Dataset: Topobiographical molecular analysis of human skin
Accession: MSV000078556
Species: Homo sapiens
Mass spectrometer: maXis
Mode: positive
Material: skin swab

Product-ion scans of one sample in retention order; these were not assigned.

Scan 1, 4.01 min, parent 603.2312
# above 60% of base peak
365.1334
# 25-60%
261.1069,366.1366
# 5-25%
262.1104
# below 5%
155.0837,225.1125,305.1669,337.1011,367.1400,563.2697

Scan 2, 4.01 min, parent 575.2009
# above 60% of base peak
337.1027
# 25-60%
261.1081
# 5-25%
233.0746,259.0907,262.1100,333.1653,338.1050,361.2350,365.1336,465.1862

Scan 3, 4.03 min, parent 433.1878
# above 60% of base peak
155.0688
# 25-60%
389.1755
# 5-25%
99.0429,111.0420,113.0573,127.0748,156.0721,173.0780,217.1051,261.1339

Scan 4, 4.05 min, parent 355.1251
# above 60% of base peak
236.0783
# 5-25%
145.0160,155.0685,181.0521,214.0809,237.0815,238.0759,258.1029,273.0623,291.0717

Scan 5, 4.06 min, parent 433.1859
# above 60% of base peak
227.1267,401.2116,413.2128
# 25-60%
155.0693,243.1194,245.1409,312.1077,383.2043,414.2207
# 5-25%
101.0583

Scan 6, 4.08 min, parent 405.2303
# above 60% of base peak
217.1404,245.1355,387.2353
# 25-60%
227.1272,246.1397,369.2223,388.2357
# 5-25%
189.1100,218.1458,370.2229

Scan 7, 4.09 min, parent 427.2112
# above 60% of base peak
135.0413,137.0960,155.1021,207.0667,287.1591,329.1272,387.1172,400.1216,407.2077,418.3601

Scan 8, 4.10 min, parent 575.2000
# above 60% of base peak
337.1018
# 25-60%
261.1067
# 5-25%
137.0564,262.1085,267.1476,338.1009,339.1076,365.1358,366.1304
# below 5%
259.0983

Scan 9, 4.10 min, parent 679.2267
# above 60% of base peak
337.1023,365.1326
# 5-25%
255.0881,338.1048,363.1760,363.9532,366.1361,367.1384,435.2238
# below 5%
95.0835

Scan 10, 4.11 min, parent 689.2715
# above 60% of base peak
349.1979
# 25-60%
139.1075,209.1143,234.0704,349.0695,365.1311,365.1906,464.9430,493.2036,515.2949

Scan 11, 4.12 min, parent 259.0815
# above 60% of base peak
199.1685
# 25-60%
106.0848,163.0781,164.0799,189.0385,257.2423
# 5-25%
146.0893,165.0763,186.1575,199.1391

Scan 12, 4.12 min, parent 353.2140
# above 60% of base peak
351.2126
# 5-25%
123.0782,131.0807,155.1282,225.1213,241.1500,270.0115,291.1774,293.0510,336.1824

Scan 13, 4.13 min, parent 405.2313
# above 60% of base peak
387.2349
# 25-60%
388.2393
# 5-25%
125.0937,171.0989,189.1089,217.1405,227.1256,245.1361,369.2246,370.2256

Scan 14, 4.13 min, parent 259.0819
# above 60% of base peak
199.1650,257.2484
# 25-60%
127.1074,163.0742,186.1331,207.1438,217.1597,225.1452,256.2674,257.0924

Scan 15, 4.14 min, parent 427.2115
# above 60% of base peak
125.0936,425.2076
# 25-60%
163.0670,207.1352,215.1721,252.0930,257.1913,295.1533,384.1849,425.2457

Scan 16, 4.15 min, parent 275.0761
# above 60% of base peak
108.0795,181.0795,217.0807,257.2451,258.2465,273.1749
# 25-60%
151.0767,208.0778,215.1167,265.1044

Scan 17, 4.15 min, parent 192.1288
# above 60% of base peak
119.0479
# 25-60%
105.0313
# 5-25%
91.0534,105.0686,115.0505,120.0500,123.0474,131.0830,167.9806,177.0833

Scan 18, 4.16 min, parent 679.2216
# above 60% of base peak
365.1319
# 25-60%
337.1015,366.1358
# 5-25%
335.1823,338.1042,367.1377
# below 5%
161.0954,208.1208,339.1024,367.2073

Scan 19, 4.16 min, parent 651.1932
# above 60% of base peak
337.1023
# 5-25%
145.1035,205.9924,261.1068,338.1014,339.1065,365.1284,615.3085,648.1919,649.3623

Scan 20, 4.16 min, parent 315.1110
# above 60% of base peak
149.0579
# 25-60%
105.0324,177.0881
# 5-25%
106.0329,150.0615,256.0289,313.1617
# below 5%
127.0716,216.1269,277.2117

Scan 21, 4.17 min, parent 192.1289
# above 60% of base peak
119.0477
# 25-60%
105.0304
# 5-25%
100.0736,120.0513,123.0418,149.9719,160.0742,161.0524,163.1077,190.1610

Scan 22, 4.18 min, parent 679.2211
# above 60% of base peak
337.1034,365.1336
# 5-25%
111.0805,338.1089,366.1383,367.1461
# below 5%
333.1965,385.1677,442.7216,566.1705

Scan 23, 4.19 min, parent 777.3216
# above 60% of base peak
135.1175,145.0938,355.1149,385.1189,435.2030,530.3027,531.9934,587.3478,632.3952,775.4184

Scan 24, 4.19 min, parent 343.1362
# above 60% of base peak
163.0738
# 25-60%
105.0317
# 5-25%
106.0368,164.0777,165.0779
# below 5%
155.1034,190.1253,205.1172,326.1844,327.0735

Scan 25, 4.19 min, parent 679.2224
# above 60% of base peak
365.1335
# 25-60%
337.1020
# 5-25%
338.1066,366.1362,367.1404,677.3630
# below 5%
111.0428,333.1855,339.1088,373.2589

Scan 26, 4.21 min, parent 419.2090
# above 60% of base peak
201.1105,401.2127
# 5-25%
111.0429,149.0261,177.0886,202.1147,273.1671,274.1696,291.1755,402.2175

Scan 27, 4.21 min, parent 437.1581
# above 60% of base peak
201.1094,377.1556,401.2134
# 25-60%
273.1665,378.1568,435.2620
# 5-25%
202.1083,291.1800,295.1583,434.2166

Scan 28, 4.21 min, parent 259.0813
# above 60% of base peak
164.0760,257.2471
# 25-60%
95.0835,105.0291,186.9016,208.1208,227.1575,238.1250,243.1582,253.0758

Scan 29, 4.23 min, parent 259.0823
# above 60% of base peak
137.0515,164.0766,257.2461
# 25-60%
99.0443,109.0718,113.0589,141.0701,157.0981,207.1396,251.1249

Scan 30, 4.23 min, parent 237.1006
# above 60% of base peak
163.0730
# 25-60%
105.0316,115.0727
# 5-25%
114.0207,123.0761,137.1286,181.0848,194.0491,227.0566,229.0702

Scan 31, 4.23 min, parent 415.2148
# above 60% of base peak
125.0916,227.1258
# 25-60%
171.0995,189.1106,259.0912,261.1061,397.2186
# 5-25%
119.0835,126.0985,135.0786

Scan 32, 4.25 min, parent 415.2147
# above 60% of base peak
261.1046
# 25-60%
125.0903,171.0992,259.0932,397.2203,413.2746
# 5-25%
145.9357,227.1239,257.1181,353.0855

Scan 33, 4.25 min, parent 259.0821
# above 60% of base peak
155.0688,163.0707,198.0829,217.0690,223.1778,239.9725,245.0904,257.2422
# 25-60%
139.0732,173.0769

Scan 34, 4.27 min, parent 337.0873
# above 60% of base peak
335.2162
# 25-60%
335.1810
# 5-25%
107.0465,111.1162,177.1601,221.0060,246.1280,295.1447,300.1043,317.1719

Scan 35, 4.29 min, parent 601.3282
# above 60% of base peak
365.1337
# 5-25%
107.0450,155.0961,261.1076,283.1691,284.1725,337.1017,366.1374,569.3276,599.2996

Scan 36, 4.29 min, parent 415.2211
# above 60% of base peak
227.1251
# 25-60%
171.0980,189.1102,397.2219
# 5-25%
107.0834,125.0932,143.1076,209.1172,228.1275,398.2258

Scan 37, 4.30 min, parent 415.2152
# above 60% of base peak
227.1255
# 25-60%
171.0991,189.1109,397.2202
# 5-25%
125.0944,135.0806,149.0601,228.1292,261.1082,401.2138

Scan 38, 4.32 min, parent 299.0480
# above 60% of base peak
177.0886
# 25-60%
105.0322,107.0465,178.0919,239.2324,257.2450,281.0490,282.0479
# 5-25%
258.2457,283.0439

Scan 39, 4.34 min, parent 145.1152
# above 60% of base peak
103.0735,117.0886
# 25-60%
104.0759,109.0988,115.0744
# 5-25%
104.0055,118.0921,122.0175,128.9476,143.0345

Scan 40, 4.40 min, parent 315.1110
# above 60% of base peak
149.0578
# 25-60%
105.0315
# 5-25%
126.0449,150.0637,175.0967,177.0902,313.1586
# below 5%
106.0370,117.0014,233.0552

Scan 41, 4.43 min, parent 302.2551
# above 60% of base peak
266.2452
# 25-60%
236.2358
# 5-25%
109.1017,123.1158,255.2532,264.2263,267.2498,268.2580,282.0475,284.2578

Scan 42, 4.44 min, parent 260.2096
# above 60% of base peak
106.0843,199.1666
# 5-25%
77.0564,118.9210,140.0754,173.1370,187.1952,196.1652,242.2081,250.1523

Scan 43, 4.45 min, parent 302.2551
# above 60% of base peak
266.2454
# 25-60%
267.2475
# 5-25%
105.0313,234.2136,236.2333,248.2357,264.2294,265.2327,284.2529,285.2765

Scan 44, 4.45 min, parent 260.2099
# above 60% of base peak
106.0841
# 25-60%
199.1673
# 5-25%
88.0737,88.9810,139.0724,147.1173,152.0557,193.0975,208.0978,258.2562

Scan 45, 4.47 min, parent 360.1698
# above 60% of base peak
163.0738
# 25-60%
105.0314
# 5-25%
106.0348,164.0772
# below 5%
105.0689,129.0537,183.0969,208.8097,288.0897,321.1094

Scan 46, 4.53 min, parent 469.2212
# above 60% of base peak
143.0868,161.1256,199.1191,199.9902,221.0473,349.6829,391.1057,407.1476,415.2760,440.7118

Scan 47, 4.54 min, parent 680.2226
# above 60% of base peak
337.1022,365.1318
# 25-60%
366.1351
# 5-25%
338.1053
# below 5%
157.0583,168.1043,297.6776,339.1016,367.1423,419.7479

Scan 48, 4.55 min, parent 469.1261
# above 60% of base peak
261.1061
# 25-60%
109.0656,137.0634,197.9850,259.1016,325.1564,359.1673,368.1718,374.0777,466.2551

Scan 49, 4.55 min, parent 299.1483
# above 60% of base peak
240.2306
# 25-60%
177.0881,257.2477
# 5-25%
107.0464,178.0949,185.9326,241.2313,257.0671,265.1802,297.2182

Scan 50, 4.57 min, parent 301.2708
# above 60% of base peak
240.2295
# 25-60%
241.2344
# 5-25%
105.0325,113.0555,177.0907,183.1776,204.1532,265.1465,267.1542,299.1785

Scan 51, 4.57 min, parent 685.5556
# above 60% of base peak
240.2303,343.2920
# 25-60%
241.2328
# 5-25%
279.0672,344.2938,365.2713,386.0149,497.3010,650.6898,667.3382

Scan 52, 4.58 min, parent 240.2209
# above 60% of base peak
105.0318,163.0724
# 25-60%
164.0769
# 5-25%
95.0862,106.0327,123.0768,158.0790,183.1732,208.1093,217.1054

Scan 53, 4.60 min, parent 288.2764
# above 60% of base peak
106.0857,254.2432,272.2526
# 25-60%
137.0983,137.1309,194.9964,196.9904,241.2273,273.1808,286.2997

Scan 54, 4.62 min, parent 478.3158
# above 60% of base peak
316.2822
# 5-25%
221.1508,227.1604,241.1380,316.1918,317.2834,441.2492,462.2506,475.2558,476.2169

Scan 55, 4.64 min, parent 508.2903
# above 60% of base peak
273.1676,401.2142,473.2718
# 25-60%
111.0420
# 5-25%
101.0583,201.1104,274.1713,402.2173,474.2746,491.2810

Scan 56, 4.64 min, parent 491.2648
# above 60% of base peak
273.1682,401.2141
# 25-60%
473.2716
# 5-25%
101.0573,111.0417,201.1108,274.1708,402.2160,474.2749,475.2757

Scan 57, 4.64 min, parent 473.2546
# above 60% of base peak
401.2127
# 25-60%
111.0432,201.1110
# 5-25%
101.0562,183.0978,202.1100,255.1598,273.1671,383.1997,402.2199

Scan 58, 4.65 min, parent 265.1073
# above 60% of base peak
185.0117,203.0188,257.0684
# 25-60%
107.0835,121.1012,129.0175,159.0328,165.0917,263.1124,263.1578

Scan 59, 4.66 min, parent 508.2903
# above 60% of base peak
273.1681,401.2145,473.2723
# 5-25%
101.0582,111.0433,201.1088,274.1704,402.2160,474.2757,491.2827

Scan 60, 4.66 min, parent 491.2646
# above 60% of base peak
273.1673
# 25-60%
201.1097,401.2153,473.2713
# 5-25%
101.0574,111.0427,129.0525,274.1712,402.2165,474.2720
